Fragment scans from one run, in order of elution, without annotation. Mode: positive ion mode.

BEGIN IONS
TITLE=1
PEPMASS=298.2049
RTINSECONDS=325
108.036 467
127.111 423
134.943 478
137.062 543
171.103 510
176.130 673
178.123 532
182.091 554
183.070 478
183.100 413
192.142 586
237.099 999
255.067 413
283.096 467
END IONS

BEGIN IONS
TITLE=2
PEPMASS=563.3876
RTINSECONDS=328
140.072 886
153.128 822
305.048 709
310.113 999
321.905 725
329.054 742
403.098 919
439.388 886
452.971 757
457.446 742
459.364 774
480.473 806
537.010 742
560.350 935
END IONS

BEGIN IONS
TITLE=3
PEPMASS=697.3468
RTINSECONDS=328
173.011 218
179.074 266
225.160 155
355.153 142
408.856 164
437.200 138
502.824 253
534.007 160
553.068 204
557.848 146
607.351 204
695.318 666
695.372 169
697.338 999
END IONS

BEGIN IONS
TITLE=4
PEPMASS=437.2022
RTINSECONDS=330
131.086 768
185.789 807
200.093 864
214.158 864
250.174 768
252.904 884
267.159 826
287.017 826
298.913 979
312.895 884
316.982 864
322.344 903
328.195 768
353.879 999
END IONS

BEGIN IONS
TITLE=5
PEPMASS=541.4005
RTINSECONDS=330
95.009 814
131.089 814
330.979 999
346.201 759
368.977 906
395.483 833
407.011 906
430.844 777
442.486 851
442.974 943
445.546 814
464.819 814
512.781 870
526.345 833
END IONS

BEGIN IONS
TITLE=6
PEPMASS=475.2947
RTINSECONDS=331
143.099 252
160.003 205
250.176 355
273.155 215
336.884 210
352.846 210
376.835 238
394.212 191
401.489 215
412.389 205
412.830 219
429.292 453
473.308 219
475.293 999
END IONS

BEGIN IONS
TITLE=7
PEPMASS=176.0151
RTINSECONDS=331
97.991 336
100.947 310
103.060 431
120.938 293
124.007 388
128.967 327
134.938 413
136.980 293
138.937 362
138.955 413
138.984 215
146.011 327
152.946 336
156.963 999
END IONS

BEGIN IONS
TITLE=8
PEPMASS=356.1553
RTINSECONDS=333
118.987 396
131.001 456
135.075 439
150.090 999
161.067 456
182.032 439
186.101 542
219.053 422
275.123 396
276.132 431
295.971 474
316.001 456
326.043 405
341.168 422
END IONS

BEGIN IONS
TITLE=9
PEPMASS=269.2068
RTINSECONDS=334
98.986 525
128.064 551
144.081 538
158.963 525
182.084 589
182.101 640
184.112 999
185.047 564
197.116 564
198.115 910
199.123 538
210.129 589
213.006 666
248.825 589
END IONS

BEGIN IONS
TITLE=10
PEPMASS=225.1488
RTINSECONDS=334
104.961 463
105.033 400
123.082 410
131.885 536
135.943 410
135.973 558
140.981 484
156.970 999
158.063 463
171.103 463
184.968 484
188.056 536
193.997 452
199.964 484
END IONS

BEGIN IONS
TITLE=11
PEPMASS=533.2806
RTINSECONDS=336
153.007 478
154.998 356
197.053 539
251.138 365
302.873 382
320.122 356
331.992 321
333.208 356
368.223 321
368.991 330
379.025 348
390.919 391
433.944 443
533.273 999
END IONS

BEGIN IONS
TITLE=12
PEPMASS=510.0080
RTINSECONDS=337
111.099 731
145.103 749
159.123 999
197.128 731
243.141 892
311.043 767
337.103 749
408.917 731
415.268 928
420.517 910
435.296 731
456.528 785
481.124 874
507.248 731
END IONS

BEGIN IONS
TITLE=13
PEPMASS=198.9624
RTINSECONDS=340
101.949 389
106.990 453
122.946 435
132.978 389
138.964 629
140.959 351
156.966 407
158.975 416
168.959 416
174.964 370
174.982 999
175.937 444
176.979 379
192.981 444
END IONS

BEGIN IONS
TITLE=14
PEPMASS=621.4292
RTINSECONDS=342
135.009 966
256.130 900
276.912 671
284.719 671
292.996 671
310.194 671
347.090 622
350.305 639
354.306 737
396.432 852
453.077 999
473.324 655
489.133 622
491.905 917
END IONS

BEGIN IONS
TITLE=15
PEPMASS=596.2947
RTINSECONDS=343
137.132 141
159.103 165
173.019 260
191.021 264
233.032 150
260.047 264
305.212 999
306.206 282
378.971 156
379.249 481
392.238 221
411.272 190
414.692 169
459.233 159
END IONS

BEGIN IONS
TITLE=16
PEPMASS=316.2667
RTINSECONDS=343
120.078 381
123.078 372
125.933 440
149.996 339
154.941 432
172.956 356
193.167 372
196.035 372
212.243 372
218.190 999
220.195 364
232.919 423
246.223 584
247.198 356
END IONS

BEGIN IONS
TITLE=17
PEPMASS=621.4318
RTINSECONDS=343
187.047 813
205.130 627
250.133 728
339.193 711
368.142 644
381.155 779
386.857 728
403.285 728
405.992 796
434.267 898
437.196 847
455.210 880
467.543 711
517.080 999
END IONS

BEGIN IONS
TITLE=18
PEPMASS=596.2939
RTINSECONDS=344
117.098 299
137.063 390
242.046 284
259.197 335
277.231 350
305.210 999
305.250 320
306.210 335
379.248 614
380.246 274
402.914 269
423.382 274
459.209 614
582.411 340
END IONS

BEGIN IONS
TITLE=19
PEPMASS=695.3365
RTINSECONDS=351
135.054 852
147.112 671
227.178 852
243.216 720
322.113 737
357.663 786
430.217 704
453.162 655
515.200 802
533.268 999
535.301 753
543.650 802
561.151 753
597.047 786
END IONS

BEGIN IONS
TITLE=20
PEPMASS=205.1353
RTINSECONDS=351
91.063 711
105.056 692
116.932 538
132.080 768
133.964 653
138.991 692
147.117 788
152.921 768
158.101 115
160.029 596
169.022 999
170.968 864
174.986 577
178.893 211
END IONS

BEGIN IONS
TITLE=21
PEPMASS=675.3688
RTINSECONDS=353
95.092 424
159.114 739
161.129 493
175.110 356
177.167 376
229.194 841
238.115 329
241.233 335
257.194 999
309.217 363
351.254 630
437.829 376
532.799 335
646.760 431
END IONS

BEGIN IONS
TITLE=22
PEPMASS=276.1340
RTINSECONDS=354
97.031 526
107.060 494
131.001 789
134.996 547
145.094 662
156.042 494
194.933 484
207.079 494
212.029 494
216.941 999
218.041 473
234.961 610
271.153 568
274.156 473
END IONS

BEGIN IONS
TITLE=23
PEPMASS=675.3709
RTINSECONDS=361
135.086 266
145.050 348
161.133 779
163.147 263
175.149 391
177.125 309
199.145 289
201.165 296
231.219 384
241.194 283
242.200 414
259.206 999
260.210 273
351.253 500
END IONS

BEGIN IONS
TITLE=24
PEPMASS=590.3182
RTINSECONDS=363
98.985 331
173.020 374
179.145 570
184.072 319
331.264 999
332.274 723
349.267 435
387.289 343
405.298 864
424.305 386
443.096 325
485.267 405
503.275 968
533.262 319
END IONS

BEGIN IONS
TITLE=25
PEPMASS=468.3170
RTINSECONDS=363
104.108 462
124.995 194
137.099 202
138.143 211
184.073 999
205.079 216
233.162 211
265.224 194
272.147 194
285.244 255
311.840 211
323.933 198
432.229 198
439.809 202
END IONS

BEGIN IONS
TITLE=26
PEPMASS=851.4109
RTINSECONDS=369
107.966 120
267.172 251
353.198 144
437.198 999
438.194 285
439.196 144
439.225 134
490.917 113
535.294 182
563.858 141
624.044 124
667.987 148
742.177 141
807.999 175
END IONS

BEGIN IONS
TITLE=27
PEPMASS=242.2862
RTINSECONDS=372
98.995 428
105.922 457
128.139 438
143.082 400
156.080 438
158.093 476
162.082 438
162.978 504
164.968 352
171.101 571
172.114 999
187.072 438
212.147 390
225.101 476
END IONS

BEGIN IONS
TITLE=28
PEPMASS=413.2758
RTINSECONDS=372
119.085 822
121.101 389
133.062 999
156.031 477
163.016 362
175.002 521
181.123 442
213.146 433
215.025 451
227.025 407
229.162 442
275.258 407
300.226 460
398.301 433
END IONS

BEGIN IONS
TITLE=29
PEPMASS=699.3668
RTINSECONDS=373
251.157 194
275.054 233
287.038 238
358.145 194
358.669 207
424.141 176
446.223 185
475.257 189
502.267 202
521.566 189
533.270 176
564.312 189
697.372 189
699.357 999
END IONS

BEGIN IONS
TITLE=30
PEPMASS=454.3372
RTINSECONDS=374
104.107 999
105.115 335
125.001 552
169.068 283
184.074 624
198.083 315
223.982 276
243.076 283
279.155 315
286.024 368
286.202 276
320.906 289
427.224 283
454.340 480
END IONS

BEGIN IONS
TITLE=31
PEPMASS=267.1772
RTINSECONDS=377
98.985 999
102.987 168
109.038 193
121.101 161
133.070 168
145.994 207
156.177 287
157.094 182
158.190 519
163.026 172
165.931 200
171.080 161
198.063 161
202.089 161
END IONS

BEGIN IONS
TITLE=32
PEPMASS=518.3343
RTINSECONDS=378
122.101 170
159.120 185
161.128 193
165.122 166
184.072 999
244.213 166
262.228 162
273.978 189
349.918 174
358.028 239
368.738 170
386.900 174
442.849 193
518.328 247
END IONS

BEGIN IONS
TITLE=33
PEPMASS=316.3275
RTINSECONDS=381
106.089 274
114.997 311
152.948 296
205.139 296
218.197 311
229.949 385
231.016 392
241.190 503
250.943 414
256.134 370
266.067 281
282.905 377
298.314 444
316.326 999
END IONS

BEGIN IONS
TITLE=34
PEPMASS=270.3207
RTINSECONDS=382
98.984 999
105.076 485
110.979 425
129.954 623
131.089 396
134.940 425
140.917 396
143.001 425
164.989 425
184.081 425
187.101 495
201.077 406
202.117 485
246.029 396
END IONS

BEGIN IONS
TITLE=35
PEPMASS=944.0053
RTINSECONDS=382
107.966 360
309.217 412
345.202 309
452.192 350
512.312 340
536.287 309
562.370 319
585.355 453
717.978 319
792.131 360
821.830 340
834.683 402
849.590 340
943.998 999
END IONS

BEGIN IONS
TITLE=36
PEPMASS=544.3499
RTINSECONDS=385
94.991 107
104.107 350
111.013 107
173.124 110
184.074 999
199.042 136
211.088 123
278.182 130
279.092 107
289.244 128
301.157 133
363.278 128
404.493 128
442.493 107
END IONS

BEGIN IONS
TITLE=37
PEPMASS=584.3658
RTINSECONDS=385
56.072 278
118.127 430
183.159 271
185.079 258
339.288 258
480.347 258
481.252 529
518.285 291
525.282 999
526.287 748
527.292 470
546.367 271
562.372 318
581.384 298
END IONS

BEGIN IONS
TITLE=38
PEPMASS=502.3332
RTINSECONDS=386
104.109 462
168.081 241
182.158 266
272.137 261
314.909 246
324.948 221
353.961 256
361.274 236
361.331 231
390.876 261
392.787 241
404.878 241
443.254 999
444.246 462
END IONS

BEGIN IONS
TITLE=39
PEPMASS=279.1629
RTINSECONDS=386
118.080 221
133.010 157
133.037 176
139.099 176
149.025 999
153.128 195
172.954 206
178.979 172
198.060 157
198.938 217
202.933 157
224.130 258
238.899 180
255.013 165
END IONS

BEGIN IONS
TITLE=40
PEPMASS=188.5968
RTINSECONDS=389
130.052 618
138.077 449
146.021 539
147.076 606
149.096 505
152.066 662
152.953 460
156.079 999
165.080 662
167.089 763
169.021 382
174.013 438
183.987 393
186.090 595
END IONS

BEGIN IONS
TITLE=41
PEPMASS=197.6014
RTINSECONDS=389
109.102 273
111.010 258
138.070 305
147.075 442
148.067 289
156.081 967
156.135 258
158.078 263
164.983 347
165.086 999
168.082 452
172.049 294
177.085 725
185.098 279
END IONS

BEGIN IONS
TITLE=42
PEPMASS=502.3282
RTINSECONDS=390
104.106 397
176.984 154
211.099 144
233.086 257
252.148 178
261.183 192
279.078 150
288.053 150
399.226 154
440.314 150
443.253 999
444.252 243
487.852 157
502.334 154
END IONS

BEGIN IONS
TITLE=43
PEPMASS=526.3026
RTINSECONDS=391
156.040 363
168.078 999
195.122 421
220.044 380
261.149 371
369.709 429
373.019 355
380.021 413
415.036 347
423.165 380
441.806 363
447.484 363
485.249 355
510.332 371
END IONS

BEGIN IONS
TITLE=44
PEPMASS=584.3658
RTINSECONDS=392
120.071 278
131.089 213
175.112 250
225.110 227
240.998 236
249.099 231
301.135 259
301.669 240
399.084 222
459.244 301
481.251 296
525.281 999
526.283 574
527.303 250
END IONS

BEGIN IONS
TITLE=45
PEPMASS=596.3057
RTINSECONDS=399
195.002 211
203.046 248
207.998 711
265.013 188
283.021 292
327.219 181
389.310 288
427.292 174
489.234 215
491.253 459
507.243 446
509.265 999
510.266 251
527.245 188
END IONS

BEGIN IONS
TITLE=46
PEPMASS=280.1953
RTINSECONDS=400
109.100 134
126.059 100
136.118 86
136.930 250
149.021 286
151.105 88
152.109 214
184.990 88
194.078 157
195.089 389
224.127 999
224.156 96
225.132 203
239.016 91
END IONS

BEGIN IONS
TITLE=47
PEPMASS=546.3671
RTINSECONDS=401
98.986 231
104.108 278
106.050 164
106.082 168
135.056 171
155.013 292
184.074 999
218.070 174
289.246 295
363.288 603
364.299 205
365.294 211
376.295 251
450.864 171
END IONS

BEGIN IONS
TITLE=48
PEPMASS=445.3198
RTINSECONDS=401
157.046 908
165.078 726
174.068 853
205.173 745
239.006 708
276.104 781
291.099 817
341.227 799
348.226 690
350.294 999
379.250 799
405.214 726
412.199 763
419.191 799
END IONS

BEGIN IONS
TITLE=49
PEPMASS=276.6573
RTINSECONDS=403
104.106 999
112.992 931
158.037 545
161.057 534
167.042 534
171.046 681
172.954 851
181.016 534
184.072 613
187.925 601
192.949 885
221.126 624
228.977 568
241.002 590
END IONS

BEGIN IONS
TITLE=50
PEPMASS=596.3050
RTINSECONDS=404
104.107 287
120.968 176
134.109 173
184.071 231
208.002 768
282.030 170
315.163 166
327.071 194
491.250 185
509.265 999
510.264 450
519.786 170
525.221 185
596.303 250
END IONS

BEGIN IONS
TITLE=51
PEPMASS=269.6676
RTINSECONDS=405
100.025 525
104.111 484
112.992 646
131.004 474
155.070 454
169.086 454
184.077 999
185.077 444
186.042 474
222.021 454
222.994 787
226.165 484
236.995 484
239.000 454
END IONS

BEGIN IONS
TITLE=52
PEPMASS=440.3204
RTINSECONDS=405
125.102 291
155.011 337
172.949 251
175.004 285
183.065 223
184.073 422
185.112 280
249.142 251
266.284 999
282.982 274
284.302 251
285.328 263
333.165 245
343.979 268
END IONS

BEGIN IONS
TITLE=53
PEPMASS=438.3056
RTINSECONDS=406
105.110 76
142.027 103
155.011 165
171.927 92
219.115 94
226.153 105
248.082 99
248.138 85
266.284 999
267.294 85
284.292 133
328.953 87
362.065 122
374.813 99
END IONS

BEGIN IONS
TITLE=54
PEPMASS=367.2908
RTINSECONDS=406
124.086 571
149.096 560
153.061 549
175.152 999
179.145 746
191.145 834
194.014 505
196.191 637
209.195 571
218.120 494
222.822 582
247.202 538
251.204 582
303.270 516
END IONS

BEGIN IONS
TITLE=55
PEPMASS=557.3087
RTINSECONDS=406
133.010 159
137.132 159
147.018 174
147.083 170
158.121 159
163.067 200
168.076 170
169.081 255
239.237 577
313.274 999
314.282 170
417.254 174
469.258 178
525.241 196
END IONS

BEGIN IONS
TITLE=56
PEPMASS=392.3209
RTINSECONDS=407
123.120 484
146.095 444
149.022 999
179.994 434
195.147 454
236.165 464
246.004 504
260.124 454
279.192 424
316.139 494
337.092 444
340.026 464
347.020 515
372.885 434
END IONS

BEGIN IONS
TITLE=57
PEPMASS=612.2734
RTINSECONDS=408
104.108 440
117.093 267
141.045 298
204.962 279
321.238 267
322.273 279
337.114 316
371.227 360
457.021 341
492.272 298
507.219 943
520.303 267
525.223 999
547.233 323
END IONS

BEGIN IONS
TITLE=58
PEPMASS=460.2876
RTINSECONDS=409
202.119 211
208.135 211
224.987 215
230.146 293
231.140 241
247.136 207
267.234 237
281.137 233
286.201 999
342.265 590
400.246 215
417.230 319
432.212 211
458.290 267
END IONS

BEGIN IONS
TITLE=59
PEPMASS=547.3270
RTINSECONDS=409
355.686 243
359.710 309
365.308 243
408.189 259
419.203 269
449.086 284
482.354 999
483.360 760
486.289 279
489.300 249
491.371 238
505.338 330
507.217 431
526.243 365
END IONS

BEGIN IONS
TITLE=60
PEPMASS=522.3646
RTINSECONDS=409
104.109 380
145.992 150
184.074 999
273.096 168
295.143 135
296.108 126
307.201 135
312.878 147
322.169 153
332.653 135
339.291 206
399.474 144
436.235 147
445.277 197
END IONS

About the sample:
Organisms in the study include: Acropora, Porites
MS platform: maXis
Transect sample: A
Extract: 70% methanol
Setting: Flint island
Method: maXis qTOF positive mode
Material: coral or algae tissue disc
Dataset: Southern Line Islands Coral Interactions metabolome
